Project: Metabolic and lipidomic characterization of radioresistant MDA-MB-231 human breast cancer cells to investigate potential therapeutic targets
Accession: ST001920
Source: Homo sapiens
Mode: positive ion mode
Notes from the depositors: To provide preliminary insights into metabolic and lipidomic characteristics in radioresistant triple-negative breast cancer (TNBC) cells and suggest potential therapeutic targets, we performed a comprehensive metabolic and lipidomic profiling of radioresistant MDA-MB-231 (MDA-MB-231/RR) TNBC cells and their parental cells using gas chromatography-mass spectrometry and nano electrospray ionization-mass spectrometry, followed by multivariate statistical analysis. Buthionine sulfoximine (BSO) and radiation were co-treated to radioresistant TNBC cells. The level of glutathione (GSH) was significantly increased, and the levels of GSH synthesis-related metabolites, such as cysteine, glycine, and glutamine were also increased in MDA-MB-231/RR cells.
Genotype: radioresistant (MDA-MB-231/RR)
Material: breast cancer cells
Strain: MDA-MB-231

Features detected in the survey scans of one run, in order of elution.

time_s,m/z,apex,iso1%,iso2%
84,824.7,1.7e4,-,-
84,604.6,1.7e4,-,-
84,504.7,1.7e4,-,-
84,775.6,1.7e4,-,-
84,1072.3,1.6e4,-,-
84,1009.8,2.9e4,-,-
84,782.6,2.9e4,-,-
84,833.0,2.9e4,-,-
84,808.7,2.8e4,67,-
84,586.3,2.3e4,59,-
84,768.5,2.3e4,-,-
84,834.9,2.3e4,-,-
84,624.4,2.0e4,-,-
84,792.9,1.8e4,66,-
84,628.1,1.7e4,-,-
84,730.5,1.6e4,-,-
85,704.5,2.7e4,65,-
85,684.2,2.6e4,-,-
85,613.0,2.5e4,-,-
85,704.2,2.3e4,-,-
85,773.6,2.2e4,-,-
85,485.3,2.2e4,-,-
85,624.3,2.1e4,-,-
85,832.1,2.1e4,78,-
85,777.0,1.9e4,-,-
85,790.5,1.8e4,64,-
85,1072.5,1.6e4,-,-
85,825.0,2.4e4,84,-
85,615.0,2.2e4,-,-
85,625.3,2.2e4,-,-
85,591.2,2.0e4,-,-
85,829.8,1.8e4,-,-
85,632.3,1.7e4,-,-
85,639.2,1.6e4,-,-
85,647.0,2.4e4,-,-
85,599.3,2.2e4,-,-
85,641.1,2.2e4,-,-
85,645.1,1.9e4,66,-
85,772.7,1.8e4,-,-
85,730.6,1.7e4,-,-
